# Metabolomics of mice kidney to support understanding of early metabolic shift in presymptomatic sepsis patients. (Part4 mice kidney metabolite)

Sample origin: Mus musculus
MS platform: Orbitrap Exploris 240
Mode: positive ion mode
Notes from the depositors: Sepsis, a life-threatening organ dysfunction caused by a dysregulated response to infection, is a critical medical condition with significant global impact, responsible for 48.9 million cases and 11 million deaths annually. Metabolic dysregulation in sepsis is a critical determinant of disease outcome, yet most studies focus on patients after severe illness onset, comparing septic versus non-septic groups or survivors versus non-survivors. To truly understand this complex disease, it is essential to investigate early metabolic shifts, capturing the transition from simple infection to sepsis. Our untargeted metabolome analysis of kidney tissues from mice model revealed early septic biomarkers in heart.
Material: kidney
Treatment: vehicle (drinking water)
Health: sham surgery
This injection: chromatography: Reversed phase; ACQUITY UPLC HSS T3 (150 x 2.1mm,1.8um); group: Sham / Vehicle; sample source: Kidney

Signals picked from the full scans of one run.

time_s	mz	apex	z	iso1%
556	748.036	3.1e5	-	-
556	838.738	3.0e5	-	-
556	946.776	3.0e5	-	-
556	839.858	3.0e5	-	-
556	83.085	2.3e5	-	-
556	784.037	2.0e5	-	-
557	709.236	1.7e6	-	-
557	746.721	1.6e6	1	47
557	834.099	1.4e6	-	-
557	834.041	7.8e5	-	-
557	835.805	7.5e5	-	-
557	945.510	6.6e5	-	-
557	945.577	6.4e5	-	-
557	887.852	6.3e5	-	-
557	887.664	5.8e5	-	-
557	790.424	5.5e5	-	-
557	310.238	4.8e5	-	-
557	318.245	4.8e5	-	-
557	709.034	4.7e5	-	-
557	791.034	4.6e5	-	-
557	837.504	4.3e5	-	-
557	945.114	4.2e5	3	169
557	749.136	3.5e5	-	-
557	747.035	3.5e5	-	-
557	792.143	3.0e5	-	-
557	637.469	2.7e5	-	-
557	833.571	2.7e5	-	-
557	675.606	1.2e6	-	-
557	886.479	1.1e6	1	45
557	268.227	1.0e6	-	-
557	886.290	1.0e6	-	-
557	835.569	7.4e5	-	-
557	789.148	6.3e5	-	-
557	835.685	5.5e5	-	-
557	837.447	4.9e5	-	-
557	712.231	4.7e5	-	-
557	750.612	3.6e5	-	-
557	233.190	3.4e5	-	-
557	837.566	3.3e5	-	-
557	789.481	3.1e5	-	-
557	887.789	3.0e5	-	-
557	888.042	2.9e5	-	-
558	709.436	1.3e6	-	-
558	886.228	1.0e6	-	-
558	191.179	8.2e5	-	-
558	789.038	6.9e5	-	-
558	750.508	3.3e5	-	-
558	655.512	2.4e5	-	-
558	712.129	2.1e5	-	-
559	747.561	5.0e5	-	-
559	675.463	4.7e5	-	-
559	945.244	4.2e5	-	-
559	711.433	3.6e5	-	-
559	373.306	5.3e5	-	-
559	209.154	1.5e5	-	-
560	531.258	5.8e5	-	-
560	790.257	3.6e5	-	-
560	749.296	3.4e5	-	-
560	710.482	2.3e5	-	-
561	429.319	5.4e5	-	-
561	790.867	3.6e5	-	-
561	371.316	1.5e5	-	-
561	130.963	1.4e5	-	-
562	387.274	5.3e5	-	-
562	748.087	3.3e5	-	-
563	395.277	2.0e5	-	-
563	90.091	1.6e5	-	-
564	115.037	1.5e5	-	-
565	548.347	1.7e6	1	30
565	253.216	1.8e5	-	-
565	443.241	1.6e5	-	-
565	405.285	9.0e5	-	-
565	473.345	2.7e5	-	-
565	615.957	2.2e5	-	-
565	271.227	2.0e5	-	-
566	271.190	3.9e5	-	-
566	407.294	2.9e5	-	-
566	789.539	2.6e5	-	-
566	288.217	2.2e5	-	-
566	413.251	2.0e5	-	-
566	293.173	2.0e5	-	-
566	741.960	1.8e5	-	-
566	623.453	1.8e5	2	57
567	390.358	8.6e5	-	-
567	344.226	3.4e5	-	-
567	308.280	1.7e5	-	-
567	349.181	1.7e5	-	-
567	371.327	1.1e6	1	28
567	675.419	6.4e5	1	38
567	697.432	5.6e5	2	65
567	719.445	3.7e5	2	72
567	364.227	2.0e5	-	-
568	267.268	5.1e5	-	-
568	402.338	5.0e5	-	-
568	393.309	2.3e5	-	-
569	592.373	1.6e6	1	26
569	416.354	2.1e5	-	-
569	391.361	1.9e5	-	-
569	381.323	1.7e5	-	-
569	653.406	8.9e5	2	72
